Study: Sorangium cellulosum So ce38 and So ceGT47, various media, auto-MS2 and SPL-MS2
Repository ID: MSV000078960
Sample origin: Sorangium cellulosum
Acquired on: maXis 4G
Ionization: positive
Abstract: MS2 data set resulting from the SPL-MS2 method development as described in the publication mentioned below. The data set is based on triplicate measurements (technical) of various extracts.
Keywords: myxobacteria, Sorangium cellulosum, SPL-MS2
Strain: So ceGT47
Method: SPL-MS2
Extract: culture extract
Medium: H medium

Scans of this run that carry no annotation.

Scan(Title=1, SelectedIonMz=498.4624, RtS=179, msms=[(257.1604,100),(175.1194,40),(197.1286,36),(496.2856,28),(433.2189,21),(271.1765,17),(286.1509,13),(258.1634,13),(255.1455,12),(456.2783,12),(274.1873,12),(434.2206,11),(324.1911,11),(481.2833,10),(296.1964,7),(158.0934,7),(370.2445,7),(480.2908,6),(225.1244,6),(176.1214,6),(233.1693,5),(311.1777,5),(301.1180,5),(230.1390,4),(414.2007,4),(251.1128,4),(444.2091,4),(438.2685,4)])

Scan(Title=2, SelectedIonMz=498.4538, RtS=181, msms=[(257.1608,100),(197.1287,41),(175.1193,30),(496.2862,20),(324.1913,13),(456.2812,13),(296.1967,12),(255.1449,10),(258.1640,9),(225.1243,9),(274.1875,9),(457.2880,6),(480.2908,5),(271.1763,5),(325.1954,5),(158.0928,4)])

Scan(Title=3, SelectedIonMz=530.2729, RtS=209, msms=[(530.2713,100),(255.1451,38),(272.1715,8),(231.1136,6),(256.1483,5),(230.1502,3),(212.1398,2),(175.1191,2),(213.1222,2),(270.1455,1),(423.7279,1),(321.1519,1),(402.2158,1),(237.1361,1),(158.0938,1),(488.2522,1),(232.1169,1),(528.3102,1),(356.1598,1),(185.1042,1),(327.1723,1),(233.1308,1)])

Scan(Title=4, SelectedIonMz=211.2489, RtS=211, msms=[(183.1493,100),(154.0745,70),(194.1177,24),(155.1566,21),(166.1233,14)])

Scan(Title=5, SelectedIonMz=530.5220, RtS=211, msms=[(255.1448,100),(272.1714,22),(231.1126,19),(244.1278,16),(256.1481,15),(211.1446,15),(321.1562,11),(416.2717,10),(212.1394,9),(316.1494,9),(197.1266,9),(270.1418,8),(245.1334,8),(423.7446,8),(284.1978,8),(528.2645,8),(230.1509,7),(356.2094,7),(383.2043,7),(228.1067,6)])

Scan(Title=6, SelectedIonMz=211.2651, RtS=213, msms=[(183.1499,100),(154.0740,67),(155.1544,22),(184.1522,22),(209.1299,12),(194.1184,11)])

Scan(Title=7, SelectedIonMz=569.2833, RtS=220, msms=[(569.2816,100),(255.1450,26),(356.0655,7),(272.1718,6),(253.9976,6),(270.1223,5),(264.0548,5),(359.6976,4),(270.1445,4),(256.1486,3),(490.2755,3),(211.1439,3),(175.1190,3),(358.0696,2),(244.1662,2),(271.1484,2),(395.2072,2),(420.2110,2),(265.1219,2),(527.2582,2),(283.0723,2),(343.2067,2),(213.1433,2),(212.1410,1),(357.2146,1),(411.2233,1),(282.0645,1),(298.1204,1)])

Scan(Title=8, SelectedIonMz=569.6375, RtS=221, msms=[(255.1451,100),(270.1240,21),(211.1450,18),(256.1480,14),(272.1720,13),(230.1505,7),(271.1278,7),(298.1189,6),(527.2588,6),(212.1427,6),(270.1435,6),(175.1183,5),(213.1228,5),(421.2804,4),(490.2769,4),(462.7139,4),(229.1224,4),(273.1734,3),(359.6942,3),(521.2067,3),(254.9991,3),(343.2076,3),(357.0715,3),(254.0000,3),(254.1628,3),(363.1861,3),(257.1492,3),(567.2864,3)])

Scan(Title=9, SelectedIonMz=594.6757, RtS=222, msms=[(213.1603,100),(376.2211,72),(263.1387,68),(235.1438,45),(185.1651,24),(382.1948,20),(569.2849,18),(211.1446,17),(377.2253,17),(219.1330,14),(214.1631,13),(277.1535,10),(364.1867,9),(264.1411,9),(236.1453,9),(496.2537,8),(331.2012,7),(201.1224,6),(570.2825,6),(489.2510,6),(270.1443,6),(339.1753,6),(453.7311,6),(368.2290,6),(475.2922,6),(487.2529,5),(558.2995,5),(493.2784,5)])

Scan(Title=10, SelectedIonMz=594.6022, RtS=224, msms=[(213.1602,100),(376.2210,76),(263.1384,55),(235.1440,54),(185.1654,34),(377.2256,30),(382.1959,21),(264.1438,19),(364.1830,19),(214.1643,15),(569.2817,15),(219.1353,14),(277.1172,13),(277.1552,12),(236.1483,11),(475.2954,10),(570.2845,10),(447.2901,10),(349.6680,9),(519.2590,9),(577.2753,8),(573.2855,8),(553.2298,8),(551.2968,8),(340.1878,8),(384.2001,8),(450.2733,8),(255.1424,7)])

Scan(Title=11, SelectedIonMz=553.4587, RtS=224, msms=[(277.1182,100),(231.1130,53),(166.0867,23),(278.1210,15),(277.1545,8),(232.1159,8),(259.1085,5),(270.1445,2),(167.0902,2),(279.1229,2),(498.2648,2)])

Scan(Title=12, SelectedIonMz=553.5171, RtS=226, msms=[(277.1180,100),(277.1545,59),(231.1129,52),(166.0861,20),(278.1569,16),(278.1211,16),(249.1600,9),(211.1444,9),(259.1053,5),(232.1162,4),(501.2527,4),(550.3038,4),(541.2842,4),(209.0923,4),(186.0916,3),(359.2293,3),(270.1424,3),(489.7748,3),(551.2834,3),(341.1858,3),(167.0914,3),(496.2285,3),(476.7578,3),(418.7023,3),(326.1651,3),(440.7420,3),(171.1160,3),(301.1898,3)])

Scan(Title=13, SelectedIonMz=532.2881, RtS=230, msms=[(532.2866,100),(530.2690,32),(268.1397,17),(286.1495,16),(251.1139,13),(500.7621,13),(385.2178,13),(240.1455,12),(339.2121,10),(383.2017,10),(428.2256,9),(209.0922,9),(274.1402,8),(501.2646,8),(350.1794,7),(397.9023,6),(494.2644,6),(504.2542,6),(211.1452,6),(489.2482,6),(408.7095,6),(529.7875,5),(305.1581,5),(385.1637,5),(507.7503,5),(472.7655,5),(429.2227,5),(501.7669,5)])

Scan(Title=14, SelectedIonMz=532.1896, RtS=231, msms=[(385.2183,100),(530.2717,84),(268.1398,81),(251.1147,67),(265.1542,53),(500.7626,45),(501.2675,36),(240.1456,35),(322.1870,27),(286.1505,26),(383.2046,22),(386.2238,20),(339.2126,19),(350.1815,18),(323.1884,18),(209.0927,17),(367.2058,17),(269.1420,17),(333.1823,15),(501.7638,13),(274.1401,13),(340.2115,13),(401.2113,11),(341.1832,11),(477.2659,11),(211.1435,10),(489.2604,10),(471.2249,10)])

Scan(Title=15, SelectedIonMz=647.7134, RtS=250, msms=[(388.1492,100),(260.1970,96),(407.2634,54),(360.1537,26),(233.1660,25),(261.2006,21),(389.1509,20),(242.1864,17),(473.2392,16),(270.1436,14),(501.2327,13),(240.0955,12),(241.0821,12),(503.2422,11),(408.2651,11),(342.1431,10),(313.1509,10),(364.2191,9),(474.2380,9),(361.1572,9),(645.3040,9),(482.9152,8),(243.1693,8),(213.1604,8),(261.1612,8),(629.3278,8),(594.3113,8),(173.0900,8)])

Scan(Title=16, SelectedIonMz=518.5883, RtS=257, msms=[(260.1971,100),(231.1134,95),(259.1082,21),(407.2644,16),(232.1171,14),(261.2010,12),(242.1857,12),(147.1142,10),(233.1646,9),(372.1895,8),(243.1720,8),(270.1811,6),(344.1969,6),(260.1133,6),(500.2858,5),(417.2478,5),(186.0889,4),(408.2622,3),(294.1833,3)])

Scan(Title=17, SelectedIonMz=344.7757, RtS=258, msms=[(336.1662,100),(326.1816,56),(187.1454,41),(183.1128,36),(279.1452,28),(186.1258,26),(223.1071,26),(299.0459,25),(281.1602,25),(220.1360,24),(297.1551,21),(337.1697,20),(231.1521,18),(234.1250,18),(311.2076,17),(184.1164,15),(309.1550,15),(337.1478,15),(151.0886,14),(337.2247,14),(243.1495,14)])

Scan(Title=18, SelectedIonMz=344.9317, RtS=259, msms=[(336.1667,100),(326.1819,62),(281.1593,49),(245.1290,42),(340.1931,33),(183.1119,28),(340.6931,25),(186.1234,24),(307.6683,21),(299.0464,21),(184.1163,19),(297.1556,19),(220.1362,18),(223.1077,16),(279.1453,16),(169.0640,16),(225.1354,16)])

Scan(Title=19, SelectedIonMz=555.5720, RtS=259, msms=[(244.1294,100),(343.1965,29),(213.1605,24),(245.1326,21),(185.1655,15),(213.1232,9),(214.1622,9),(344.1999,8),(280.1295,7),(228.1327,7),(348.1489,7),(229.1666,7),(315.1655,7),(538.2960,6),(312.2269,6),(313.1280,6),(350.6703,6),(197.1269,5)])

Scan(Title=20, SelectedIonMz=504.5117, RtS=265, msms=[(245.0922,100),(320.1601,50),(173.0923,37),(185.1291,28),(260.1977,25),(246.0955,21),(203.0824,19),(217.1346,18),(392.2166,18),(245.1301,16),(321.1644,10),(486.2690,9),(330.1812,9),(261.1999,9),(286.1405,9),(211.1441,9),(186.1334,8),(461.2334,8),(332.1938,7),(223.1078,7),(295.1625,7),(480.2328,7),(157.1335,7),(244.1290,7),(484.2626,7),(451.2516,7),(331.1831,6),(481.2694,6)])

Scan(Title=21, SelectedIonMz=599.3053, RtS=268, msms=[(369.1767,100),(397.1704,75),(597.3720,20),(370.1792,19),(203.1401,18),(482.2593,17),(284.0870,13),(398.1751,12),(510.2565,9),(229.1546,9),(270.1457,8),(213.1236,8),(351.1668,8),(201.1222,7),(599.2964,6),(268.1635,6),(310.2155,6),(483.2611,5),(597.8000,5),(244.1299,5),(285.0858,5),(302.1358,4),(337.6868,4),(227.1775,4),(199.1830,4),(383.2312,4),(452.3196,4),(225.1225,4)])

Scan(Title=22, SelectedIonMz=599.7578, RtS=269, msms=[(397.1706,100),(369.1760,76),(398.1729,22),(284.0875,22),(268.1659,19),(482.2588,15),(370.1803,14),(597.3694,13),(510.2560,13),(351.1644,13),(203.1386,12),(201.1234,10),(353.2541,9),(229.1539,8),(211.1432,7),(576.3372,7),(464.2504,7),(381.2477,7),(597.2978,6),(340.1913,6),(183.1503,6),(481.3208,6),(480.3174,5),(483.2628,5),(310.2117,5),(244.1289,5),(429.2700,5),(513.2595,4)])

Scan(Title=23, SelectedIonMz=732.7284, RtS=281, msms=[(487.2168,100),(246.1829,89),(340.1515,67),(488.2191,64),(730.3821,60),(419.2050,55),(312.1548,55),(393.2502,55),(213.1244,53),(326.1707,49),(532.2934,48),(244.1308,47),(459.2197,45),(443.1905,42),(409.2469,41),(285.1245,38),(342.1487,38),(506.3280,38),(233.1651,37),(219.1452,36),(470.2095,36),(279.1324,35),(504.2893,32),(341.1848,31),(674.3414,30),(526.2863,29)])

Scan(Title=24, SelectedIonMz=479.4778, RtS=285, msms=[(235.1081,100),(263.1021,73),(217.1538,36),(236.1135,17),(233.1669,12),(264.1052,11),(261.1604,11),(362.1662,11),(347.6660,10),(475.2201,8),(334.1861,7),(218.0816,7),(341.1621,6),(465.2287,6),(376.1831,6),(275.1736,6),(408.2131,6),(348.1598,6),(476.2426,5),(217.0974,5),(219.1408,5),(227.1390,5),(428.2041,5),(442.2578,5),(247.1448,5),(477.2798,5),(396.1870,4),(418.2351,4)])

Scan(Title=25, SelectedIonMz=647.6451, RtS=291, msms=[(388.1862,100),(260.1610,79),(249.1597,57),(473.2741,32),(501.2690,30),(389.1896,24),(360.1905,20),(261.1643,19),(644.3535,17),(277.1563,14),(474.2802,12),(423.2229,11),(502.2736,8),(243.1348,8),(197.1283,7),(250.1627,7),(147.0771,7),(645.3617,6),(288.1567,5),(313.1141,5),(242.1489,5),(262.1639,5),(390.1934,5),(398.1998,5),(361.1956,5),(278.1571,5),(424.2281,4),(475.2822,4)])

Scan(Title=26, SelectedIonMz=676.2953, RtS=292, msms=[(426.1974,100),(341.1087,93),(454.1931,46),(223.1075,24),(427.2007,16),(408.1871,14),(455.1959,12),(342.1112,12),(313.1138,9),(601.2594,7),(258.1456,6),(428.2016,5),(261.1598,4),(230.0782,3),(658.2805,3),(632.3370,3),(224.1109,3),(336.1891,3),(409.1892,3),(240.1360,3),(573.2634,3),(238.0819,2),(169.0622,2),(295.0993,2),(173.0559,2),(233.1657,2),(286.1405,2),(676.3008,2)])

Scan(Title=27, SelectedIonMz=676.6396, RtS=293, msms=[(426.1976,100),(341.1093,94),(454.1926,52),(427.2004,27),(223.1078,16),(342.1111,13),(313.1137,13),(455.1947,12),(408.1877,12),(258.1451,7),(601.2607,6),(238.0815,5),(261.1587,4),(428.2045,4),(573.2642,4),(240.1352,3),(409.1883,3),(658.2791,3),(323.0982,3),(315.1635,2),(295.1046,2),(340.1278,2),(270.1449,2),(451.2205,2),(565.2812,2)])

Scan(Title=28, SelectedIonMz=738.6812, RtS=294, msms=[(459.2330,100),(514.2392,72),(431.2386,56),(606.3004,32),(235.1189,23),(460.2372,23),(578.3043,22),(207.1254,22),(607.3047,21),(387.1977,21),(280.1320,20),(579.3036,19),(417.1850,19),(515.2447,17),(432.2430,16),(414.2370,16),(721.3315,16),(736.3611,15),(236.1241,15),(213.1570,12),(247.1380,12),(279.1669,12),(370.1820,12),(577.2702,12),(722.3322,12),(454.1851,11),(519.2595,11)])

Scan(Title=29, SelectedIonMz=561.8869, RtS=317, msms=[(300.1919,100),(235.1081,29),(263.1022,14),(301.1941,11),(169.0979,11),(247.1108,10),(203.1397,9),(360.1547,8),(304.1317,7),(282.1827,7),(236.1103,6),(245.1321,6),(170.1017,6),(233.1272,5),(183.1471,4),(261.1208,4),(249.1221,4),(286.1191,4),(187.1087,3),(197.1267,3),(268.1306,3),(284.1226,3),(550.2725,3),(217.1369,3),(227.1762,3),(204.1441,3),(302.1962,3),(465.2112,3)])

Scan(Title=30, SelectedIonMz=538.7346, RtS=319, msms=[(233.1282,100),(261.1231,98),(310.2118,43),(211.1444,39),(277.1527,24),(249.1593,23),(234.1309,21),(262.1246,21),(374.2052,15),(229.1545,14),(279.1708,14),(423.2951,12),(424.2989,11),(328.2239,11),(215.1391,11),(197.1280,8),(245.1127,8),(183.1478,8),(246.1328,8),(198.1334,8),(320.1547,8),(173.8990,7),(212.1457,6),(213.1588,6),(311.2163,6),(324.2260,6),(375.2062,6),(425.2716,6)])

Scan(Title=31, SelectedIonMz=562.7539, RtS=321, msms=[(300.1918,100),(235.1074,29),(301.1935,17),(169.0968,15),(263.1024,10),(360.1552,9),(233.1271,6),(203.1384,5),(201.1240,5),(197.1284,5),(301.1332,5),(236.1107,4),(465.2097,4),(247.1111,4),(431.1912,4),(342.2019,4),(265.1539,3),(560.2659,3),(230.1457,3),(329.2205,3),(230.1225,3),(473.2729,3),(261.1256,3),(304.1332,3),(447.2552,3),(263.1418,3),(233.1644,3),(361.1969,3)])

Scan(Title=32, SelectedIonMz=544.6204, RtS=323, msms=[(173.0925,100),(320.1596,35),(197.1284,15),(225.1227,13),(372.1912,11),(217.1330,10),(245.1281,9),(174.0955,8),(475.2891,7),(321.1631,6),(286.1557,4),(283.1471,4),(258.1609,4),(455.3240,4),(512.2742,4),(215.1391,4),(169.1391,3),(311.1391,3),(458.2375,3),(344.1942,3),(298.1757,3),(510.7457,3),(226.1252,3),(175.0988,3),(261.1183,3),(397.2484,3),(235.1088,3),(314.2042,3)])

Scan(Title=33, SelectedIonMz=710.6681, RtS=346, msms=[(464.2857,100),(492.2805,88),(379.1968,59),(351.2021,35),(465.2876,28),(591.3483,24),(493.2825,22),(563.3532,16),(380.1996,12),(240.1707,12),(227.1753,11),(268.1663,8),(592.3517,8),(429.2702,7),(692.3934,7),(352.2042,7),(219.1341,6),(486.2910,6),(466.2917,6),(339.2385,5),(368.2191,5),(211.1444,5),(369.2164,5),(564.3575,4),(494.2867,4),(183.1497,4),(446.2740,3),(282.2180,3)])

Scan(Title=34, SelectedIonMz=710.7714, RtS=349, msms=[(464.2856,100),(492.2804,79),(379.1967,48),(465.2885,29),(591.3480,26),(351.2015,25),(493.2833,20),(563.3544,18),(227.1759,14),(240.1709,13),(380.1995,11),(268.1651,8),(592.3504,7),(564.3557,7),(429.2682,7),(692.3938,6),(183.1493,6),(352.2046,5),(466.2905,5),(367.2351,5),(369.2163,5),(211.1447,5),(339.2383,5),(368.2182,4),(310.2118,4),(282.2168,4),(368.7197,3),(494.2863,3)])

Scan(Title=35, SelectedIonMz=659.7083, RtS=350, msms=[(360.2280,100),(261.1599,99),(187.1073,26),(361.2305,22),(300.1912,13),(262.1625,13),(233.1654,11),(473.3090,11),(445.3158,10),(657.3698,7),(362.2054,6),(227.1769,6),(315.2070,6),(247.1447,6),(374.2365,6),(185.1664,6),(188.1106,5),(399.2568,5),(431.1616,5),(326.1336,5),(328.2244,4),(205.0967,4),(286.1761,4),(211.1438,4),(362.2307,4)])

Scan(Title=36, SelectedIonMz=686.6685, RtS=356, msms=[(328.2227,100),(385.2441,80),(268.1654,54),(274.1178,29),(541.2758,28),(359.1348,25),(329.2250,22),(211.1445,21),(183.1500,20),(386.2466,18),(240.1696,17),(569.2681,17),(269.1679,15),(256.1075,15),(668.3368,14),(456.1854,14),(367.2318,13),(302.1113,13),(571.3251,12),(383.1686,12),(570.2703,12),(427.1961,12),(551.2609,12),(231.1716,11),(640.3453,10),(466.2612,9),(428.1966,9),(523.2607,8)])

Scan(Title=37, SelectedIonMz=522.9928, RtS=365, msms=[(263.1390,100),(343.2076,21),(264.1415,13),(456.2924,12),(233.1647,11),(326.1814,10),(261.1599,6),(340.1499,5),(344.2126,5),(312.1554,4),(265.1466,4),(376.2224,4),(262.1649,4),(487.2174,4),(175.1184,3),(521.2893,3),(416.2361,3),(229.1282,3),(457.2953,3),(345.2089,3),(459.2218,3),(217.1343,3),(295.1294,3),(211.1442,2),(234.1697,2),(219.1489,2)])

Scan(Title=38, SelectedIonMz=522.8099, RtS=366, msms=[(263.1392,100),(233.1646,13),(264.1420,12),(456.2915,8),(343.2073,7),(326.1826,4),(261.1598,3),(234.1676,3),(217.1334,3),(376.2238,2)])

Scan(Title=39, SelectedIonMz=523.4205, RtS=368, msms=[(263.1391,100),(264.1420,17),(233.1652,10),(234.1691,3),(261.1598,3),(376.2206,3)])

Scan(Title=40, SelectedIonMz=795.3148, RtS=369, msms=[(398.1594,100),(278.1388,100),(399.1628,38),(279.1405,28),(292.1186,26),(274.1082,15),(400.1605,6),(243.1019,6),(293.1198,6),(397.1497,5),(396.1424,5),(261.1149,4),(229.1537,4)])

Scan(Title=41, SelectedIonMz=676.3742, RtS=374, msms=[(300.1920,100),(447.2586,19),(301.1946,17),(229.1180,14),(376.1857,11),(316.1655,8),(473.2394,7),(169.0977,6),(448.2624,6),(544.2740,5),(388.1506,4),(245.1278,4),(203.1388,4),(230.1222,3),(282.1794,3),(377.1903,3),(516.2801,3),(326.1696,3),(474.2398,3),(389.1540,3),(330.1835,3),(217.1326,3),(676.3751,3),(431.1930,3),(397.2061,2)])

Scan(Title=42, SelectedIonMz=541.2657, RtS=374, msms=[(235.1076,100),(263.1020,42),(279.1697,37),(300.1924,25),(236.1120,16),(263.1377,14),(447.2553,12),(201.1220,10),(264.1048,9),(244.1337,7),(313.1545,6),(295.1448,6),(233.1632,5),(376.1877,5)])

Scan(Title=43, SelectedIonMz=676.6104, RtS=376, msms=[(300.1915,100),(301.1945,24),(447.2594,22),(376.1845,14),(229.1177,9),(169.0964,8),(544.2753,7),(473.2371,7),(388.1500,6),(545.2786,5),(448.2623,5),(245.1279,5),(474.2407,4),(316.1658,4),(326.1719,4),(317.1657,3),(427.2384,3),(334.1741,3),(360.1554,3),(397.2101,3),(230.1231,3),(327.1753,3),(203.1402,3),(429.2437,3),(415.1948,3),(431.1911,3),(530.2863,3),(401.2545,2)])

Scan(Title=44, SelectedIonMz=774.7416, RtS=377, msms=[(376.1866,100),(475.2548,100),(476.2567,27),(229.1187,23),(588.3383,22),(377.1894,21),(187.1081,11),(300.1916,10),(247.1443,9),(589.3409,8),(447.2583,7),(331.1642,5),(477.2596,5),(219.1491,4),(560.3428,4),(201.1229,4),(360.2284,4),(378.1919,3),(388.2231,3),(230.1220,3)])

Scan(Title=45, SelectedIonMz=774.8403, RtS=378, msms=[(475.2549,100),(376.1868,99),(476.2576,28),(229.1186,22),(588.3382,21),(377.1894,19),(589.3404,10),(300.1916,9),(187.1084,9),(447.2591,8),(247.1443,7),(331.1644,5),(560.3426,4),(477.2589,4),(360.2272,4),(378.1920,4),(219.1487,4),(489.2698,3),(388.2220,3),(201.1243,3),(328.1852,3),(230.1205,3),(342.2005,2)])

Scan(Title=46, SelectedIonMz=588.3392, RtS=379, msms=[(295.1436,100),(211.1436,26),(197.1284,22),(310.2112,22),(324.2289,19),(423.2956,18),(296.1468,17),(489.3067,17),(342.2393,16),(279.1706,15),(267.1494,15),(343.2395,13),(183.1511,12),(277.1179,10),(169.1346,9),(245.1836,9),(490.3064,9),(328.2249,8),(443.2985,7),(311.1363,7),(219.1334,7),(362.2075,7),(227.1751,6),(358.2141,6),(568.3322,6),(213.1595,6),(222.1262,6),(344.2042,6)])

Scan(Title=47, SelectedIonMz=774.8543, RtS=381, msms=[(376.1857,100),(475.2537,87),(476.2563,27),(588.3361,25),(377.1889,24),(229.1183,20),(300.1907,14),(589.3401,13),(187.1079,13),(201.1237,8),(247.1429,8),(447.2581,7),(331.1653,6),(378.1902,5),(230.1235,5),(560.3425,4),(328.1843,4),(489.2694,4),(360.2256,4),(477.2588,3),(219.1488,3),(301.1941,3),(248.1436,2),(456.2263,2),(657.3831,2),(220.1539,2),(590.3402,2),(261.1576,2)])

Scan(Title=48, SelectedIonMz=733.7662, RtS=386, msms=[(358.1971,100),(376.2225,48),(263.1395,31),(245.1285,30),(471.2789,19),(359.2001,18),(235.1435,12),(227.1012,12),(243.1344,10),(604.3311,10),(261.1443,9),(246.1310,8),(340.1841,8),(475.2902,8),(447.2959,8),(264.1423,7),(377.2270,6),(476.2948,6),(360.2085,6),(217.1337,5),(473.2877,5),(431.2642,5),(602.3149,4),(605.3350,4),(199.1076,4),(448.3010,4),(426.2057,4),(472.2798,4)])

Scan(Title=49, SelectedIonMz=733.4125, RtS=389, msms=[(376.2227,100),(263.1395,56),(358.2113,56),(475.2910,52),(604.3317,43),(245.1282,34),(377.2256,20),(447.2949,20),(243.1332,16),(605.3383,15),(235.1434,15),(476.2927,12),(359.2148,10),(261.1465,10),(264.1416,10),(360.2131,9),(229.1192,9),(246.1305,9),(342.2014,8),(473.2932,7),(215.1401,7),(431.2643,6),(717.4161,6),(574.3465,6),(314.2049,5),(576.3366,5),(332.1942,5),(201.1230,5)])

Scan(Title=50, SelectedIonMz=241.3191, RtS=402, msms=[(213.1964,100),(168.1750,88),(184.1220,19),(214.2006,16),(154.1606,9),(169.1777,7),(196.1689,7),(185.1282,6),(182.1550,5),(239.1744,4),(186.1335,4)])

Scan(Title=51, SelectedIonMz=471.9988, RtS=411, msms=[(244.1293,100),(340.1499,30),(312.1557,29),(219.1491,27),(459.2237,17),(247.1434,15),(261.1606,14),(245.1312,13),(227.0660,12),(211.1452,12),(360.2265,11),(294.1461,10),(441.2109,9),(460.2257,8),(169.0986,8),(233.1642,8),(220.1528,8),(342.1555,6),(358.2162,5),(200.1287,5),(229.1162,5),(199.0715,4),(315.2072,4),(344.1995,4),(357.2158,4)])
